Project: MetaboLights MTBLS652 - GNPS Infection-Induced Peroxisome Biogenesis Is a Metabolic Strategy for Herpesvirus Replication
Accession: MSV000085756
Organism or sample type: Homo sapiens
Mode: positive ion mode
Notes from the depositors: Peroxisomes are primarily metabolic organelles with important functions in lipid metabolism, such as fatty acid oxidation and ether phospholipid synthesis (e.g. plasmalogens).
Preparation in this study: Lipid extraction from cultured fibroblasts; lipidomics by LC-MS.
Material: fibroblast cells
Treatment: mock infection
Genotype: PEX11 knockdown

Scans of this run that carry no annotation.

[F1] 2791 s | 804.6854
strong (>30%): 524.2560 786.6155
medium (5-30%): 326.9564 416.2840 488.9303 548.3531 566.3863 568.3604 626.2938 663.5272 682.2700 733.6240 740.3806 746.4536 754.6760 757.7005 758.3522 760.2055 770.1133 770.7355
weak (<5%): 343.3333 415.1231 425.2500 474.3726 489.8333 567.5834 618.9573 622.7500 646.0834 683.0834 691.3334 702.0000 731.5000 741.7500 756.0834 768.5000

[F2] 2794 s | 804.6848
strong (>30%): 355.0375 488.9354 548.8209 770.6507 786.0389 786.5762
medium (5-30%): 277.3328 326.8624 367.3716 390.2754 432.4501 488.3668 566.1143 605.4407 629.4510 658.9600 682.9537 718.8243 722.1922 735.9636 758.2873 761.9167 767.8627 794.9521
weak (<5%): 415.0833 505.7500 515.0833 562.7500 590.7500 640.1667 669.1667 677.2500 685.0000 687.5000 744.6667 784.5834

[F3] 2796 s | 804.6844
strong (>30%): 488.8563 758.1321 770.2647 786.4809
medium (5-30%): 326.9167 354.7940 418.4709 428.9546 523.0397 548.6951 608.5801 622.3646 681.9081 683.1259 704.9453 711.7539 749.7151 753.7083 771.8275 783.4513
weak (<5%): 268.8333 344.2500 347.2500 411.9167 432.3333 478.5000 524.3333 541.7500 547.2500 571.5834 586.4167 684.9167 687.0000 745.0000 755.2500 785.7500

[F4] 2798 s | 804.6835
strong (>30%): 786.5064
medium (5-30%): 354.9481 415.0299 423.1971 488.9164 548.9712 562.3774 568.4586 576.8070 683.6230 706.7977 718.7849 720.0502 740.2081 754.9086 768.1977 770.5500 774.4507
weak (<5%): 250.9167 265.1667 285.0000 389.0833 445.1667 479.4167 524.1667 529.0403 570.0000 630.2186 649.0475 687.5381 714.4167 750.8334 754.3334 759.6667 760.6315 767.6155

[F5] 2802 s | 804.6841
strong (>30%): 770.6013 786.4580
medium (5-30%): 355.0944 400.8716 414.8901 437.9559 489.0976 533.7868 538.1215 562.5400 619.3409 686.9426 697.9670 744.1343 745.1797 755.5540 757.7437 758.9516 782.1982 784.2310 785.9515 787.1861 789.2977
weak (<5%): 524.2097 526.9167 592.1667 593.2500 606.4167 671.2500 692.4167 719.2500 730.3334 736.5000 762.2500 763.6667 775.1667

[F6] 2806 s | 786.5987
strong (>30%): 376.3470 392.1115 448.2905 688.0302 767.1658 768.5870
medium (5-30%): 227.2500 328.0378 339.4168 371.8622 476.2244 525.2500 563.6973 583.3793 586.0834 598.1085 611.5262 640.5834 689.1667 707.0320 717.8745 718.4672 726.4595 727.7500 739.8543 742.9609 745.1204 754.4631
weak (<5%): 461.4167 470.7500 519.1667 645.0000 650.4167 707.9167 715.5000 738.8334

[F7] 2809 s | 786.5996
strong (>30%): 448.2265 688.1178
medium (5-30%): 227.2115 338.9533 387.2071 391.9514 395.3867 397.3784 419.7807 540.3724 620.8633 650.9471 700.7054 710.4557 723.9141 743.2184 750.2861 754.7421 767.2068 768.3793 776.0645
weak (<5%): 424.8333 447.0000 519.0833 521.4167 524.9167 590.0000 599.1667 601.0834 663.2500 674.8334 699.8334 701.2500 739.8334 741.0000 769.3334

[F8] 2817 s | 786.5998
strong (>30%): 448.1830 476.3341 768.4737
medium (5-30%): 251.1298 378.7877 436.8670 483.1573 504.3045 519.6273 522.2080 577.7068 639.0000 651.2139 688.2517 700.9167 712.1154 725.7012 750.0738 752.0996 769.1609 785.0508
weak (<5%): 227.1667 304.8333 316.7500 420.1667 490.3333 562.9167 568.2500 572.7500 585.0834 601.3334 669.0834 671.2500 679.7500 733.7500 744.0000

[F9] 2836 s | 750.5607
strong (>30%): 390.1347 519.1996 524.1821 584.1584 704.0153 732.3292
medium (5-30%): 283.1667 357.7500 381.9652 410.9556 417.9167 483.3333 485.9167 492.6667 494.9167 525.3776 553.5435 562.3734 585.0256 590.0834 614.7500 643.8334 659.1656 663.1667 681.6667 687.2500 693.7066 705.0000 708.6667 718.4612 727.5000

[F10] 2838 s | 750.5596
strong (>30%): 703.9478 705.0646 732.4820
medium (5-30%): 278.1293 295.2983 364.0331 386.1252 390.0890 430.4608 433.9404 440.2839 583.9056 587.2012 642.9868 645.1968 648.3798 684.0399 704.4548 714.1184 714.8867 716.6240
weak (<5%): 322.7500 431.7500 463.6667 511.5000 566.1667 567.8334 573.2500 615.0834 638.1667 668.9167 681.6667 705.5834 708.1667 722.5834 731.1667

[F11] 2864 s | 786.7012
strong (>30%): 562.1221 687.9152 699.2380 739.9723 743.1510 749.7901 750.8572 769.0804
medium (5-30%): 227.1667 354.3333 381.1104 432.3734 508.1667 519.5000 522.0833 549.7037 560.5911 575.0000 584.0355 587.3334 601.7160 616.5442 632.8706 650.7500 668.0403 670.6667 672.0834 687.3334 688.7161 700.4167 705.4167 738.8685 762.9688 768.2500

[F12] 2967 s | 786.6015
strong (>30%): 564.1547 687.8736 693.0823 767.4830 769.1635
medium (5-30%): 331.0833 421.0338 524.4167 525.2922 536.4167 567.6667 568.4167 577.9655 601.2937 623.1176 657.1964 697.9971 698.7500 704.8013 715.4167 716.0000 722.1310 726.0000 726.6667 729.3776 735.0834 739.8043 744.0598

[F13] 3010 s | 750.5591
strong (>30%): 703.8371 705.3798
medium (5-30%): 251.2500 309.1667 362.2903 431.9167 448.6667 479.1344 494.1198 553.7034 562.1855 583.8326 584.4102 585.6754 586.6667 590.2860 594.2109 615.2935 625.9553 632.0834 633.0764 638.2853 642.2117 651.0529 663.6512 671.2500 682.1331 690.1667 706.5834 709.0000 729.7974 730.9584 731.7468 732.6170
weak (<5%): 565.0000 669.3334

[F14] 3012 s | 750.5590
strong (>30%): 704.0446 704.9424 726.7628 732.4705
medium (5-30%): 254.9167 262.2815 282.2500 291.1171 315.1667 382.3772 390.2500 395.9589 417.9658 432.4862 448.3749 482.0562 511.2500 524.2218 562.7197 566.8710 583.4743 608.7748 617.2125 638.5000 663.2839 664.4550 666.1667 667.9167 669.4575 676.3398 700.8798 713.2108 713.7917 716.2500 717.3334 733.1940

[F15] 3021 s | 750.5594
strong (>30%): 390.0847 477.4764 583.8581 663.1279 690.1034 731.7956 732.9925
medium (5-30%): 300.8333 317.3333 344.3789 357.1287 364.2394 382.4629 424.9608 432.7441 478.1667 486.3018 524.0309 532.5000 552.8883 561.8575 584.4431 600.4167 606.7043 608.2955 622.5000 633.2004 646.6667 665.3600 677.6322 687.3334 703.6684 712.9763 717.0834 717.7052 723.1667

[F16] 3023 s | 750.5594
strong (>30%): 584.1620 620.5823 649.2380 662.7277 704.0171 731.9286
medium (5-30%): 236.9167 247.0833 364.1667 367.0833 370.2500 390.2500 392.0412 421.0373 433.0265 497.2500 519.1974 546.9591 562.2927 567.8289 585.4146 606.2855 624.1129 633.3600 651.2930 656.7108 687.3334 689.8409 701.5834 703.5045 705.0547 706.7500 715.2500 716.4524 731.0315 733.0370

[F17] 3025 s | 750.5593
strong (>30%): 584.1225 663.2360 703.9171 705.0372 733.3450
medium (5-30%): 284.3333 365.1998 435.0000 450.9528 462.3333 466.2500 469.6667 496.8333 520.4167 537.2162 562.3720 585.0428 585.9167 616.8679 621.9574 630.0000 643.0000 648.0356 648.5834 657.1667 682.5834 700.5834 709.7039 729.2057 732.0541 732.7042
weak (<5%): 291.0000 579.4167 715.4167 718.1667 727.8334

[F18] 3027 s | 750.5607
strong (>30%): 584.2540 597.4161 663.2159 703.9190 705.2171
medium (5-30%): 390.2029 415.0317 432.9167 445.0451 446.4311 448.2937 461.2500 504.7890 521.2159 523.2500 524.0460 534.2000 535.4167 561.0400 615.2329 633.0507 641.0000 650.3707 651.4663 659.0352 667.4543 685.3644 686.4583 698.1955 699.8867 708.6266 713.1667 714.6667 720.0000 732.0000 733.1314

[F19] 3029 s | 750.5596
strong (>30%): 475.2783 584.0607 651.2393 703.6248 705.3635 732.5808 733.5069
medium (5-30%): 222.1295 326.3333 359.0842 384.3725 387.2500 390.1480 431.9212 481.4167 523.9167 546.0000 561.8748 593.1305 622.7500 630.1320 635.2500 638.3334 649.7831 663.3775 669.0457 674.8781 681.2500 697.5354 704.1667 713.1667 713.9167 729.9167 730.8644 734.2500 736.0507

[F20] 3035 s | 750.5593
strong (>30%): 524.1630 703.8293 705.5644 730.1271 732.0641 732.9223 733.9097
medium (5-30%): 305.0833 356.7795 390.1187 432.5000 433.2500 434.0329 483.0000 505.7047 510.1346 553.2500 568.2500 570.5834 583.2115 593.7490 604.0834 607.2109 639.2047 643.0834 662.2004 663.4167 704.5000 707.1979 710.0000 712.1230 715.5834 717.8780 724.1667 729.3047 730.6667

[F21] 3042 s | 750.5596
strong (>30%): 481.4102 482.2796 584.0042 663.1245 673.2847 703.5526 704.0529 732.3384 732.9144
medium (5-30%): 276.2086 357.1667 418.9566 491.5833 523.9514 540.5385 555.0302 556.9167 561.8334 564.6667 568.1910 585.2897 590.1222 607.2871 615.4679 627.0000 630.7203 633.4167 651.0515 653.1667 656.0834 658.6222 683.5000 690.5000 705.3687 715.4800 733.6330

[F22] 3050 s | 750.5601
strong (>30%): 584.1151 602.3237 704.0696 732.4351
medium (5-30%): 257.1304 266.8333 273.2811 357.1246 364.0833 383.9588 424.9646 430.5000 492.0000 509.1667 521.4933 525.2891 530.8333 593.1559 628.7953 650.0000 663.1280 671.6189 691.0000 705.2905 705.9167 713.8334 729.3334 730.5000 731.7924 733.1935
weak (<5%): 359.0000 475.1667 547.5834 668.2500 687.4167

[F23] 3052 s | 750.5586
strong (>30%): 703.8801 705.5365 732.2094
medium (5-30%): 291.2079 395.2160 416.6928 430.9163 432.8689 437.1981 446.4261 447.9581 448.8333 467.1251 489.7069 524.0992 585.4581 614.4616 632.7190 633.9159 643.3704 663.1986 668.8334 691.1263 692.4457 692.9506 697.0362 704.9587 707.7971 708.9647 713.9367 715.6171 733.1017 741.3010
weak (<5%): 665.3334 665.8334 730.9167

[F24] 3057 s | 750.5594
strong (>30%): 583.9366 678.4810 704.0541 713.9603 732.3486
medium (5-30%): 322.9167 327.8749 332.3333 372.7043 390.1341 493.0341 524.0000 524.5000 569.7500 575.0905 576.8019 579.0834 607.0000 622.3777 634.5000 639.1232 651.6949 663.2929 682.1253 687.0377 692.5005 703.3637 708.2879 733.3080
weak (<5%): 354.8333 430.9167 568.2500 585.3334 620.5000 665.4167 705.1667

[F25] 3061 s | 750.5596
strong (>30%): 322.9938 390.2872 418.6682 584.1111 633.2534 638.5566 703.6559 704.3189
medium (5-30%): 235.2500 255.2500 292.8753 371.0000 382.8794 387.0833 397.3656 435.0833 438.5323 494.0402 524.0000 555.4542 568.1250 583.0000 590.0038 627.5834 631.0834 639.5483 640.9167 648.5000 651.3768 679.1160 690.4167 705.1268 713.4501 716.0000 716.7126 732.7050

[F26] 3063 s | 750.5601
strong (>30%): 562.1730 567.0863 584.3041 703.7606 704.4049
medium (5-30%): 323.1667 337.0000 364.2953 390.2023 418.9167 430.7972 434.4484 463.1139 468.4167 500.8333 527.5371 530.8333 565.8334 567.9255 584.9908 603.3781 621.4167 631.1257 635.8878 637.2101 643.9485 651.3065 663.0460 679.5339 682.1178 683.9167 705.0023 719.7015 730.9575 732.5126
weak (<5%): 489.3333

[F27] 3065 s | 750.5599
strong (>30%): 562.1830 584.1855 663.1719 697.8137 704.1544 732.8290
medium (5-30%): 364.2065 390.3447 416.7819 467.0419 514.8751 522.3864 524.2134 526.3333 529.4542 543.1667 598.8738 602.6180 607.2440 616.9722 629.1731 632.5000 639.1667 662.2500 667.2035 669.5834 686.8584 690.1106 705.2165 707.8707 716.4167 733.8815 741.7166
weak (<5%): 399.4167 431.1667 432.3333

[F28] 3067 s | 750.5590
strong (>30%): 584.0678 703.9460 705.2365 732.2737
medium (5-30%): 290.9583 390.0405 512.6177 565.1667 568.5408 590.2399 603.3732 605.4613 615.3015 651.1189 653.4167 663.4519 679.2750 686.7045 707.6185 709.3647 714.2430 715.1885 732.9161
weak (<5%): 219.7500 236.9167 299.1667 345.0833 393.2500 420.8333 438.9167 524.1667 538.7500 608.8334 631.7500 711.7500 731.6667

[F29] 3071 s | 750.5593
strong (>30%): 431.1767 584.2134 632.9944 663.0804 703.9474 705.3953 732.5927
medium (5-30%): 314.7922 344.0833 350.2180 363.2127 364.0487 390.3274 392.0407 404.9167 430.1667 483.7067 523.9753 548.4167 549.3334 557.0000 562.0000 568.3334 569.0000 599.5834 601.5834 606.9167 629.1667 630.3334 641.2500 651.1667 659.8334 662.1667 673.2059 715.5834 716.8653

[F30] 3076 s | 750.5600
strong (>30%): 390.2422 526.5403 584.0787 703.5518 704.0860 705.6616 732.1836
medium (5-30%): 264.2047 361.3625 473.2104 491.9167 504.4167 529.4566 562.2938 590.2120 619.2500 620.2031 628.5834 643.8334 651.3689 663.2888 667.4167 689.7784 690.2844 704.8334 716.6667 731.3900 733.0834 740.6263
weak (<5%): 458.8333 462.1667 559.4167 715.7500

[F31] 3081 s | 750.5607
strong (>30%): 687.2379 703.8738 732.6241
medium (5-30%): 239.0833 292.2972 296.9167 359.0895 361.1753 362.8627 390.2438 455.0397 484.0449 524.0314 530.6938 535.0833 541.3813 562.1121 563.7051 564.3764 568.0395 569.6141 584.2643 593.9477 600.4551 620.5846 633.1146 636.1667 651.1085 686.5780 705.2352 709.0464 714.5538 715.5366 729.6997 731.2056 741.0506

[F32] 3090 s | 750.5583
strong (>30%): 524.2069 584.0234 704.0458 730.0049 732.4764 733.3646
medium (5-30%): 340.2955 352.8333 387.0450 390.3012 418.7774 432.2108 481.1667 486.1667 492.7524 494.6967 525.2940 562.0655 563.4675 564.2500 568.6810 575.3334 585.1402 593.9167 611.8773 615.2500 623.4167 646.7732 669.2500 692.4167 697.5834 705.1463 706.9167 707.8334 708.9167 715.3345

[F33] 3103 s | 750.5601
strong (>30%): 524.1653 548.1730 584.1544 687.2897 703.8002 705.3536
medium (5-30%): 299.1667 367.0000 369.0833 381.1955 435.2942 451.0000 459.9691 475.3333 480.9167 482.3824 505.4622 546.3661 549.3901 571.0391 606.4549 643.0000 654.1667 657.4495 661.2033 663.0651 664.9620 674.9584 690.2139 708.2660 731.2500 732.9609 733.6667
weak (<5%): 487.0833 504.9167 523.2500

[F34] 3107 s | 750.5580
strong (>30%): 662.5198 704.0762 732.3137
medium (5-30%): 346.9167 390.1497 392.1878 424.9543 446.4167 475.2025 538.4622 553.7023 562.1224 576.3621 584.1283 588.8334 593.1237 613.5364 629.0834 651.1188 705.6324 708.1360 709.2173 713.8760
weak (<5%): 199.1667 365.1667 430.9167 434.5000 491.5833 507.9167 568.1667 578.5834 580.6667 632.8334 635.7500 650.4167 715.5000

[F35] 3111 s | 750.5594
strong (>30%): 561.9889 584.1704 663.3625 703.9875
medium (5-30%): 306.1229 328.7106 359.7906 363.9562 390.1140 494.7568 531.3828 546.1224 596.1268 633.2502 636.9478 642.6224 660.0451 664.7936 673.3334 687.3803 704.9167 713.9515 715.7959 716.4492 728.4973 729.8799 731.7982 732.3049 733.2084
weak (<5%): 234.9167 522.2500 585.2500 623.0834 648.8334 665.5000 708.2500

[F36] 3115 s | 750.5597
strong (>30%): 562.2138 703.9781 732.6638
medium (5-30%): 289.2034 311.0427 368.0407 428.9961 431.0426 432.4528 461.0326 490.5524 524.1616 542.0465 549.8571 560.2946 583.9930 600.7880 610.6667 616.3334 626.1158 642.7500 663.2166 680.2500 691.4566 705.2299 733.2856 741.1340
weak (<5%): 223.2500 342.9167 585.2500 591.6667 700.7500 731.6667

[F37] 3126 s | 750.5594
strong (>30%): 432.4879 562.1649 584.1005 704.1296 732.2983
medium (5-30%): 249.2500 262.0000 283.1667 317.0833 317.9541 359.9677 372.0833 390.8763 418.7977 446.3765 476.0000 493.5833 494.5000 505.8333 524.2500 539.4167 549.5745 615.1667 616.8785 617.4712 640.4581 646.8334 649.5834 659.8334 682.8853 705.3642 711.8178 715.4647 729.8680 733.2433 740.6945

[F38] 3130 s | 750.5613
strong (>30%): 584.0822 703.9114
medium (5-30%): 314.9608 327.7809 328.9584 364.3684 381.1248 489.0304 494.3333 562.1040 583.2881 593.1672 609.0834 628.7893 629.9084 630.5375 669.2500 677.1251 687.4219 688.4504 698.2787 705.1716 707.1548 714.7500 732.6732 733.5493 740.1130
weak (<5%): 307.0833 347.4167 359.0000 538.1667 541.9167 547.4167 634.3334 650.0000 730.2500

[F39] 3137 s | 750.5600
strong (>30%): 584.1743 703.6992 732.4320
medium (5-30%): 259.1195 327.2014 429.7787 434.1620 479.7852 524.2932 555.3838 577.5301 579.2109 636.2567 646.9593 651.2875 658.5399 672.2939 687.1188 697.2500 704.8289 733.5385
weak (<5%): 353.2500 390.2500 433.0833 481.1667 561.8334 567.0000 605.0834 606.6667 609.8334 652.7500 659.3334 661.0834 686.4167 690.5000 729.8334

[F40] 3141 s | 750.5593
strong (>30%): 584.0330 662.9216 703.9625 732.3987 732.9758
medium (5-30%): 247.0833 304.2141 351.7500 417.8627 445.4167 470.5254 480.1667 484.8333 494.5446 520.2500 523.9502 544.7500 562.2033 570.4167 618.5834 626.8334 636.1667 637.2125 639.6667 641.6133 648.1209 670.5460 686.7769 690.3766 691.9167 696.3334 705.2936 715.0000 719.2098 729.9167 731.3334
